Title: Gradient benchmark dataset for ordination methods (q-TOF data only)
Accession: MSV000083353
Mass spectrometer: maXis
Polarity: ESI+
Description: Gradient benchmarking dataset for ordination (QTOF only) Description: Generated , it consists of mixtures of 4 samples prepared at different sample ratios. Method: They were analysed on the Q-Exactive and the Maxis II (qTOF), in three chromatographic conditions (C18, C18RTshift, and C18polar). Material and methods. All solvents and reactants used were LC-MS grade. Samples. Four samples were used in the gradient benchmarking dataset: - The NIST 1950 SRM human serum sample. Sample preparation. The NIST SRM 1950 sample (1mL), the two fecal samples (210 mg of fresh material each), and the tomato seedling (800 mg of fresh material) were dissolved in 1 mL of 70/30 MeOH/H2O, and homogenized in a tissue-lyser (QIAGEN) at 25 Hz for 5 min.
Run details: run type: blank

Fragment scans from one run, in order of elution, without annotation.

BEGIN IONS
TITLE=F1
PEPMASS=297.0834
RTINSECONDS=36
207.0307 132
225.0438 535
226.0453 86
227.0262 109
248.9873 134
265.0204 371
267.0002 711
268.0012 187
268.9941 112
281.0512 300
282.0533 106
283.0314 999
284.0318 280
285.0278 160
END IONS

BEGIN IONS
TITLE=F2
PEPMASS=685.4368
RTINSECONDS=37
123.0795 10
124.0843 9
193.0835 10
237.1103 9
265.1088 17
309.1659 10
315.1847 8
340.2870 16
341.2908 13
398.2296 23
399.2509 12
425.2769 10
497.2639 9
685.4333 999
END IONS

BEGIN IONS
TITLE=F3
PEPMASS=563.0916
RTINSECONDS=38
181.0840 76
221.1145 60
223.0919 55
225.0702 48
233.1329 61
251.1228 46
279.1680 75
282.2782 99
310.3154 122
319.1357 46
399.2448 65
475.0259 53
561.3626 138
563.0916 999
END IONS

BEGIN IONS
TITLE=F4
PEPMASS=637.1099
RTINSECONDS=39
269.0012 21
278.1858 46
279.1611 21
309.1301 29
344.9740 22
350.1219 21
359.0278 20
361.0192 40
418.0286 30
634.1663 19
635.1061 29
635.3274 20
635.4337 21
637.1089 999
END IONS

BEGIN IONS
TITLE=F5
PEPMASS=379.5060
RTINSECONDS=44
74.9331 129
115.9597 999
133.9704 760
151.9864 151
229.9198 145
245.9372 261
247.9319 269
311.9522 154
313.9448 167
333.1500 148
335.1701 122
337.1823 125
355.1964 202
355.9550 114
END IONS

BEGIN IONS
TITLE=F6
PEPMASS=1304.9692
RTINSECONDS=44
622.0361 66
681.9613 61
683.9480 191
685.9445 95
701.9608 999
702.9611 118
703.8991 46
703.9559 447
704.9572 61
711.9545 136
713.9590 64
724.9903 44
726.9755 40
1304.9674 153
END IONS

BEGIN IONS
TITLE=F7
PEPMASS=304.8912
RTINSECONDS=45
172.8623 124
177.8663 84
179.8799 192
180.8873 320
197.8917 384
198.8997 230
208.8805 158
213.8850 200
214.8932 110
215.9011 999
217.8602 119
226.8936 428
235.8701 94
253.8821 374
END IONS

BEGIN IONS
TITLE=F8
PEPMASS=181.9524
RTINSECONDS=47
97.9685 999
100.9326 88
112.9562 158
113.9641 446
114.9491 119
118.9434 350
128.9399 198
130.9662 215
131.9748 275
132.9539 102
136.9533 284
140.9514 92
141.9568 81
148.9805 365
END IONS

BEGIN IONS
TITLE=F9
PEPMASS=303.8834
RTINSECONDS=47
172.8627 207
179.8836 142
180.8893 428
194.8659 152
197.8911 452
198.8978 275
204.8663 203
208.8839 257
213.9109 149
214.8952 213
215.9020 999
217.8623 251
226.8940 650
253.8817 321
END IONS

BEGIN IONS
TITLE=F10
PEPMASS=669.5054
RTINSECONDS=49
158.9841 28
188.0111 29
212.9207 33
311.9517 28
318.7938 38
463.1896 37
477.9902 45
540.0085 166
580.2709 28
582.0149 30
602.0233 94
622.0290 999
623.0367 208
624.0247 34
END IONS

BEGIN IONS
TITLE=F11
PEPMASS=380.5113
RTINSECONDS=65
115.9603 999
133.9697 549
204.9724 117
212.9203 121
245.9367 189
246.9244 160
247.9339 207
255.0719 119
311.9496 198
313.9479 118
331.9481 191
332.9494 148
335.1724 126
337.1792 136
END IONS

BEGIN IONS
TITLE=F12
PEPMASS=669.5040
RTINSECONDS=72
331.9561 38
393.9702 49
413.9835 39
415.7692 31
415.9795 43
475.9978 38
477.9892 57
519.9997 45
540.0065 265
602.0170 108
622.0290 999
623.0352 199
624.0370 33
628.9803 31
END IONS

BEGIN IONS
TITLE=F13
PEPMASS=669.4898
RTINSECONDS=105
289.9462 46
393.9671 51
395.9632 57
413.9779 53
455.9782 45
477.9997 76
478.9932 47
540.0057 296
541.0078 75
582.0047 49
602.0330 171
603.0380 83
622.0314 999
623.0328 215
END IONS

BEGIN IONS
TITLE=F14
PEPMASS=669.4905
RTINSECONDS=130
402.7553 43
466.8826 37
477.9841 75
540.0065 221
562.0016 49
582.0374 39
602.0227 185
603.0255 41
622.0290 999
623.0337 148
624.0288 42
638.9719 56
END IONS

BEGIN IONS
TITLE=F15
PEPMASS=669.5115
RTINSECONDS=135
413.9704 61
455.9715 54
456.0097 56
475.9932 65
477.9842 79
540.0108 244
582.0098 117
602.0264 339
603.0085 54
622.0290 999
623.0310 224
624.0471 91
637.9743 55
659.9903 44
END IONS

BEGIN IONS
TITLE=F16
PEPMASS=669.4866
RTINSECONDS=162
93.0720 49
239.0976 50
331.9490 69
519.9997 70
540.0087 283
541.0176 50
558.0065 97
582.0085 66
602.0218 230
622.0289 999
623.0371 226
END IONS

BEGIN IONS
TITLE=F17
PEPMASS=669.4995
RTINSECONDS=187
249.9133 52
478.9894 54
519.9977 63
540.0109 230
582.0197 101
602.0240 225
622.0289 999
623.0356 125
638.9761 59
END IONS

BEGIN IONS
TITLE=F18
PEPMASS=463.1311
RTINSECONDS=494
167.0544 118
223.0618 749
224.0574 108
225.0433 999
226.0422 395
227.0306 118
267.0071 92
281.0549 206
283.0251 148
285.0146 237
299.0613 958
300.0586 215
301.0677 147
356.0718 109
END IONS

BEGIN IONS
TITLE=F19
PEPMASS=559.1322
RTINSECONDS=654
112.0907 58
224.0626 45
227.0380 76
229.9989 51
240.0368 47
285.0088 90
302.0599 47
357.0742 77
358.0659 54
367.1835 46
559.1302 999
END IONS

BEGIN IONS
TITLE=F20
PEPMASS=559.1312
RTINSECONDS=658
223.0645 43
224.0684 19
225.0474 36
226.0435 31
227.0441 53
285.0168 24
286.0034 21
287.0056 27
299.0625 33
300.0650 30
301.0597 40
357.0637 71
358.0650 30
559.1296 999
END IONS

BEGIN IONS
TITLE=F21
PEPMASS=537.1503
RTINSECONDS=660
207.0370 99
223.0626 409
225.0435 598
226.0480 122
267.0004 259
281.0515 197
285.0101 761
286.0103 368
287.0099 211
299.0618 818
300.0622 162
355.0695 999
356.0712 371
357.0681 154
END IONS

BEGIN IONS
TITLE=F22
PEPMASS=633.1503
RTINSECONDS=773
107.0766 42
109.1029 39
159.0963 40
225.0396 87
225.0632 51
226.0609 45
286.0094 76
287.0020 65
301.0603 82
357.0638 64
358.0706 90
360.0395 41
362.0155 40
633.1466 999
END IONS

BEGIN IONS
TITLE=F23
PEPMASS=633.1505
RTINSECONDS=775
223.0612 25
224.0598 23
225.0438 48
285.0105 38
286.0095 25
287.0084 21
299.0618 37
301.0590 33
355.0726 35
356.0734 24
357.0706 54
358.0664 20
361.0261 25
633.1494 999
END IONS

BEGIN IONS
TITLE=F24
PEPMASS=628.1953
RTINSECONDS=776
223.0649 528
224.0632 134
225.0449 325
267.0009 120
281.0515 159
285.0090 540
286.0080 113
299.0619 476
300.0625 174
355.0696 999
356.0710 398
357.0678 204
359.0287 312
371.1007 128
END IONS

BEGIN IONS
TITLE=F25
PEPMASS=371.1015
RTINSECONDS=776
149.0440 113
167.0568 193
169.0355 112
250.9645 91
267.0006 351
268.9787 162
281.0482 118
283.0296 135
285.0095 999
286.0146 202
287.0109 135
299.0625 369
300.0660 92
355.0659 97
END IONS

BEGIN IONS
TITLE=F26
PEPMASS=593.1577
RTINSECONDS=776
149.0443 198
167.0560 293
221.0820 207
239.0956 753
267.0017 114
285.0077 999
299.0621 415
344.9753 142
355.0705 477
356.0673 384
357.0673 153
400.9849 145
418.9949 164
420.9998 114
END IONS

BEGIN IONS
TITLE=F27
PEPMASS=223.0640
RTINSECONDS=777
96.9390 200
132.9587 268
137.9672 135
155.9739 283
169.0357 251
177.9564 156
191.0033 999
192.0049 179
193.0007 137
196.9762 175
207.0320 748
208.0263 196
209.0130 899
210.0108 130
END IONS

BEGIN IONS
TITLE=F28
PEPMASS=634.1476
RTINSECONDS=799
181.0886 37
212.1085 41
225.0407 41
228.0297 46
269.1249 42
287.0035 42
299.0609 38
302.0561 47
357.0697 65
358.0787 45
359.1723 37
361.0195 37
634.1491 999
END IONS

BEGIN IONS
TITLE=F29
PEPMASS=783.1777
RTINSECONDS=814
184.0740 999
185.0788 55
783.1670 140
END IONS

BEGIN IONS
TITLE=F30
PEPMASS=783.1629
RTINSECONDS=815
86.0966 22
184.0737 999
185.0741 49
783.1645 148
END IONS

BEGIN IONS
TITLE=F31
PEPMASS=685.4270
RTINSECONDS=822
125.9393 43
181.0828 50
685.4319 999
END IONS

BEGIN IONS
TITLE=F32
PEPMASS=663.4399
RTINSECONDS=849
197.0790 40
327.0692 56
363.1630 43
383.1439 130
384.1477 39
439.2042 554
440.2079 121
495.2684 999
496.2719 385
551.3259 451
552.3310 247
591.1955 36
607.3940 150
608.3929 78
END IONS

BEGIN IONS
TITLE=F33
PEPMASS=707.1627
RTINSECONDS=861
225.0439 54
287.0080 65
299.0592 110
355.0703 137
357.0649 150
360.0250 45
361.0251 103
371.1044 52
461.1871 55
495.2626 79
551.3364 150
607.3976 70
663.4482 87
707.1663 999
END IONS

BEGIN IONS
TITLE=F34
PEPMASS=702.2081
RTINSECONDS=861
223.0637 550
225.0470 178
281.0518 171
285.0121 356
286.0115 153
297.0845 173
299.0618 765
355.0684 999
356.0702 347
357.0707 177
359.0293 545
360.0254 204
371.1053 234
429.0864 237
END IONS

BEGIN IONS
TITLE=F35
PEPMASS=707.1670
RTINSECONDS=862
223.0613 46
224.0644 22
225.0531 22
285.0105 29
286.0129 28
299.0641 44
301.0587 31
355.0701 71
356.0695 62
357.0706 84
358.0737 38
361.0277 35
371.1024 24
707.1680 999
END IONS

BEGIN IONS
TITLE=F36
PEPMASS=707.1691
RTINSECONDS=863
223.0659 33
225.0501 22
286.0075 20
287.0060 20
299.0649 31
301.0598 26
355.0686 61
356.0710 46
357.0686 60
358.0695 24
359.0310 22
360.0292 23
361.0257 37
707.1685 999
END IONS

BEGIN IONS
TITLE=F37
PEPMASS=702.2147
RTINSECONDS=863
167.0551 137
223.0645 544
225.0443 252
281.0503 140
285.0097 444
299.0612 593
300.0616 180
355.0707 999
356.0716 350
357.0678 174
359.0290 555
360.0289 165
371.1020 185
429.0883 169
END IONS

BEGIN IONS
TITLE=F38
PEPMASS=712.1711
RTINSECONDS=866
708.1729 98
709.1678 999
710.0585 32
710.1677 957
712.1655 169
END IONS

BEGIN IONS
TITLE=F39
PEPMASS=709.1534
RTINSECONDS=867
707.1691 999
END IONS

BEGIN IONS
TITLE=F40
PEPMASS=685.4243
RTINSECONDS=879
173.9981 17
223.0699 19
313.2736 20
355.0695 33
359.0193 15
365.1529 17
442.2209 16
519.2854 16
685.4341 999
END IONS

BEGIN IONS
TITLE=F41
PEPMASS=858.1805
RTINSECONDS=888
99.0446 63
165.0553 77
229.9056 63
299.0640 65
309.1715 80
337.1256 59
858.1823 999
END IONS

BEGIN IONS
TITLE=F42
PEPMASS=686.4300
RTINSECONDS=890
101.0579 29
133.0517 31
167.0537 32
231.0713 30
237.1135 41
487.2816 30
639.9974 30
686.4381 999
END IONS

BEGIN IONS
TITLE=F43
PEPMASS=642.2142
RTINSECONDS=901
167.0568 138
223.0660 269
225.0428 139
237.0811 748
281.0494 161
285.0084 523
297.0863 143
299.0597 527
300.0641 131
355.0698 999
356.0731 262
357.0728 193
359.0319 258
371.1018 168
END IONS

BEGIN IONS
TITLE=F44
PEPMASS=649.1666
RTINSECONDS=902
119.0850 55
121.1043 49
123.0442 77
179.0623 49
193.0669 50
238.0778 75
281.1421 52
483.1879 74
539.2571 118
593.3375 54
647.1645 999
647.3107 50
647.4265 99
649.1601 463
END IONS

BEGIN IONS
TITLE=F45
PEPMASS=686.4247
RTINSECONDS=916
115.9643 25
162.0229 24
229.1702 26
281.1300 24
457.3762 38
686.4329 999
END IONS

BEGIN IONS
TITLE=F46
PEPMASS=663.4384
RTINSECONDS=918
307.1076 36
383.1428 65
439.1395 30
439.2033 406
440.2093 123
495.1848 32
495.2640 999
496.2696 378
497.2737 56
551.3289 521
552.3325 238
607.3918 283
608.3956 118
609.3938 30
END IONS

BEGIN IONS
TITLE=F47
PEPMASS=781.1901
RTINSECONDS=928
146.9842 58
149.0434 46
149.9859 58
184.0732 999
185.0751 78
193.0880 51
197.0752 47
223.0615 76
225.0519 60
299.0644 75
355.0711 70
356.0542 62
357.0676 130
781.1884 586
END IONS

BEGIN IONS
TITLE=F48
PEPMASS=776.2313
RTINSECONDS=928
167.0543 120
223.0631 338
225.0436 170
281.0474 136
285.0116 225
299.0630 491
300.0627 112
355.0708 999
356.0710 366
357.0652 140
359.0301 387
360.0312 141
371.1039 237
429.0886 246
END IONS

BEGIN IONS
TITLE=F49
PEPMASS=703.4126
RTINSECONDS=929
228.1500 160
483.2239 123
497.2311 90
497.2783 175
631.3090 105
645.3658 237
647.3526 122
655.3529 77
669.3788 118
671.3845 999
672.3895 408
673.3959 228
701.4258 238
703.4083 816
END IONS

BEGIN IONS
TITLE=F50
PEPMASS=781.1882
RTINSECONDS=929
184.0726 69
223.0653 67
299.0616 81
300.0620 49
301.0606 69
355.0689 162
356.0695 108
357.0688 164
358.0674 53
359.0279 64
360.0308 44
361.0248 64
373.0999 44
781.1874 999
END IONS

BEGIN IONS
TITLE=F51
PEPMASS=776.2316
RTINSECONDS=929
223.0632 287
225.0434 136
281.0503 105
285.0099 270
299.0627 501
300.0624 122
355.0705 999
356.0702 332
357.0696 190
359.0283 427
360.0293 134
371.1016 199
372.1018 100
429.0873 247
END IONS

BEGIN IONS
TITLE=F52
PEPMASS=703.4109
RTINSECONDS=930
228.1510 87
483.2252 116
497.2759 126
498.2812 66
629.3415 60
645.3661 260
647.3376 76
648.3440 76
671.3841 999
672.3834 415
673.3876 114
689.4060 79
701.4328 107
703.4102 717
END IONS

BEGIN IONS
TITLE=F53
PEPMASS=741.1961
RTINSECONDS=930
149.0450 202
167.0537 221
221.0863 122
225.0441 270
239.0939 356
281.0512 250
299.0622 999
300.0625 208
341.0162 165
344.9767 189
355.0703 153
359.0287 521
360.0298 160
415.0373 194
END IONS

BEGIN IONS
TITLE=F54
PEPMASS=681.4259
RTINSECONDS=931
425.1522 180
439.1984 182
457.1783 356
481.2094 502
495.2615 336
513.2418 999
514.2396 314
535.2941 210
537.2773 492
538.2871 189
569.3040 611
570.3094 295
607.3875 207
625.3676 318
END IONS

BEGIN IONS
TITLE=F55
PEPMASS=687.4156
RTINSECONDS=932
685.4374 999
687.4169 594
END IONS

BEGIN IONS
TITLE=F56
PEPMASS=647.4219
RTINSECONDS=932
165.0558 30
209.0810 36
322.0754 33
401.2131 33
423.1667 87
479.2338 163
480.2300 62
535.2913 175
536.2997 94
591.3597 88
592.3674 36
644.5494 33
647.4210 999
END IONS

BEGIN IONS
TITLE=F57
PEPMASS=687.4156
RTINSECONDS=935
685.3096 32
685.4341 999
687.4136 699
END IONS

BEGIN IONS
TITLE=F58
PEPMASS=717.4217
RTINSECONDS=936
223.0860 79
402.2886 244
481.2433 71
497.2796 273
514.2806 71
669.4006 999
670.4058 676
671.4197 152
687.4001 91
688.4251 86
702.4031 808
703.4041 280
704.4055 102
717.4208 252
END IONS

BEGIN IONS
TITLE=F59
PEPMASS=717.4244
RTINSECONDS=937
228.1493 111
402.2943 155
416.3030 137
481.2452 89
497.2780 270
655.3834 79
669.4023 999
670.4070 653
671.4066 195
687.4076 124
702.3988 945
703.4039 503
704.4084 122
717.4200 118
END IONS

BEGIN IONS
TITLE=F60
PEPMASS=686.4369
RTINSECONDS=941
123.0376 18
135.0845 16
197.0855 20
221.1032 17
327.1870 15
328.0862 15
353.1579 16
355.1437 15
569.1368 20
686.4368 999
END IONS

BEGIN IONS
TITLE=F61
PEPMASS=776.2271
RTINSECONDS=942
223.0632 531
225.0410 258
285.0081 327
299.0630 743
300.0626 145
355.0692 999
356.0694 369
357.0705 179
359.0298 488
361.0264 148
371.1030 196
429.0859 278
670.4045 135
702.4078 245
END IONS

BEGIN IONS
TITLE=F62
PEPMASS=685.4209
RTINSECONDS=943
325.1564 663
343.9346 639
381.1944 999
514.2463 655
END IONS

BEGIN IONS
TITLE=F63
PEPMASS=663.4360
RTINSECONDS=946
383.1396 107
439.2048 316
440.2137 90
441.2097 25
495.2647 999
496.2683 279
497.2686 50
551.3286 348
552.3307 192
553.3369 48
607.3939 196
608.3961 108
609.3865 37
663.4438 63
END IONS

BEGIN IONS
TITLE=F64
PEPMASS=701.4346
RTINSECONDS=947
207.1005 19
223.0709 20
228.1447 22
446.1763 20
483.2258 21
671.3802 67
699.5371 21
701.4258 999
END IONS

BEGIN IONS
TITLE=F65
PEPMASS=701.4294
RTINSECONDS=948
121.1008 7
197.0865 11
237.1135 12
253.1024 6
441.1981 9
483.2215 8
645.3867 10
671.3908 26
672.3815 19
673.3984 8
685.3876 8
699.5561 7
699.8862 6
701.4293 999
END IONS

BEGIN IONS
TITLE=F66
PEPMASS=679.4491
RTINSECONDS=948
439.2031 153
493.2489 686
495.2643 414
549.3101 999
550.3196 203
551.3253 483
552.3265 169
605.3116 133
605.3757 779
606.3771 329
607.3887 251
661.4319 659
662.4377 280
679.4423 133
END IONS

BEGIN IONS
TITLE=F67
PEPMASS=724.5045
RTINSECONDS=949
493.2487 36
495.2610 133
496.2683 58
549.3106 44
551.3256 131
605.3730 127
606.3674 49
607.3801 118
608.3930 39
661.4362 101
662.4448 33
685.4348 999
686.4429 252
687.4529 49
END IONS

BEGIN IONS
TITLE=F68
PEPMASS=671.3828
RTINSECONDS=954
123.0422 67
181.0863 71
337.1461 58
350.1659 68
671.3807 999
END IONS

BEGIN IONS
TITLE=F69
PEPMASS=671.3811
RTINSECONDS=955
121.0648 8
137.0571 12
163.0754 9
193.0847 8
195.1021 9
227.0939 8
253.1080 9
353.1536 10
357.1396 7
483.2367 8
671.3824 999
END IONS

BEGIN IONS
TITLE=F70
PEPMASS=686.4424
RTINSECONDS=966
137.0587 19
223.0679 48
233.1546 21
239.0893 19
285.0130 32
299.0620 21
300.0544 27
355.0703 40
356.0691 32
357.0704 15
359.0335 18
372.1060 16
431.0901 20
686.4382 999
END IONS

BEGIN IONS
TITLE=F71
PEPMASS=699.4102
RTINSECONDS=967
123.0438 61
209.0823 74
239.0901 49
283.1162 52
351.1835 78
567.3131 52
671.3638 68
699.4128 999
END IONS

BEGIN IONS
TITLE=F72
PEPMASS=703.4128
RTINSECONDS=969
156.9853 44
175.0370 46
367.1488 52
461.3606 44
483.2227 85
645.3708 115
671.2887 42
671.3824 830
672.3865 257
700.4156 563
701.2968 43
701.4288 999
701.5668 63
703.4110 244
END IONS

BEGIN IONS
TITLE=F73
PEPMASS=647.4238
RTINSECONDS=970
195.1062 67
403.2138 72
423.1750 106
479.2357 555
480.2390 155
481.2112 83
482.2234 85
535.2972 800
536.2985 145
537.2817 119
591.3010 123
591.3586 891
592.3721 295
647.4233 999
END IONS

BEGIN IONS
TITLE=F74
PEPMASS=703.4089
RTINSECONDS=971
277.0621 37
483.2270 119
631.3151 40
645.3685 124
646.3701 35
655.3560 34
671.3831 999
672.3848 449
673.3866 104
685.4009 104
686.4048 87
700.4117 34
701.4314 238
703.4100 217
END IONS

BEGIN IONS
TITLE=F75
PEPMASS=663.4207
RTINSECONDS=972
383.1396 59
439.2023 339
440.2037 85
495.2663 999
496.2723 502
497.2690 50
551.3278 690
552.3394 135
553.3130 112
607.3909 317
608.3490 111
608.3861 136
609.3770 44
663.4165 203
END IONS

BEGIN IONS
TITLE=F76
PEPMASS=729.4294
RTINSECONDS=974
123.0429 31
351.1923 23
479.2275 25
591.3507 29
592.3513 37
648.4264 45
683.4221 86
684.4099 64
685.4370 999
686.4402 677
687.4419 199
688.4536 43
727.4566 36
729.4197 424
END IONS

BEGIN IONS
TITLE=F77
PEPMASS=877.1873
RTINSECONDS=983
211.0176 124
359.0570 309
361.0528 81
433.0728 310
434.0765 139
435.0767 79
467.0997 419
468.0988 194
469.1088 97
541.1202 999
542.1179 450
543.1140 355
544.1195 108
615.1338 126
END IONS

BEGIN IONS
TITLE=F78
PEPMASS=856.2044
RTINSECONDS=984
223.0649 199
224.0661 230
225.0443 208
285.0085 205
299.0627 363
300.0631 223
355.0693 603
356.0707 300
357.0692 783
358.0643 340
359.0323 238
361.0242 210
373.0967 240
856.2111 999
END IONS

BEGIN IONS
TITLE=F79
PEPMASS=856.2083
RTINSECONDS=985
223.0625 339
225.0504 315
299.0640 497
300.0635 381
301.0595 359
355.0706 844
356.0716 635
357.0687 773
358.0663 547
359.0281 432
360.0313 384
373.0930 360
431.0834 350
856.2117 999
END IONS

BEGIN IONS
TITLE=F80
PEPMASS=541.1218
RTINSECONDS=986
187.1020 40
235.1254 39
237.1118 47
256.2645 110
257.2715 38
279.1188 46
283.0558 40
284.2935 65
299.0568 67
301.0601 127
311.2961 68
312.2975 61
493.8441 37
541.1228 999
END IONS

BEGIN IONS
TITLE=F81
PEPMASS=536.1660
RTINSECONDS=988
149.0477 227
281.0486 193
282.2839 196
299.0626 999
300.0620 405
318.7916 234
336.8069 264
343.8243 166
344.9772 224
363.7955 167
381.8018 224
408.7869 178
415.0345 150
453.7817 143
END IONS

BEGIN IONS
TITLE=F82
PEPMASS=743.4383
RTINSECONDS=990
123.0441 103
246.9668 48
249.1059 58
683.4033 64
685.4455 121
702.4074 131
741.4651 153
743.4443 999
END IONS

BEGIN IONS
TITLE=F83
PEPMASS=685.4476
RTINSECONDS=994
181.0850 933
261.0720 999
294.1411 878
683.3462 933
683.4096 922
END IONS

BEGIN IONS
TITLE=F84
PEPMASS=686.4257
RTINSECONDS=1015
253.1398 999
319.1531 730
END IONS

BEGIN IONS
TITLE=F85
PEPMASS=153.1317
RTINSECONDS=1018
96.0776 292
98.0843 221
111.0881 438
112.1168 151
125.1093 999
137.1108 205
138.1121 182
END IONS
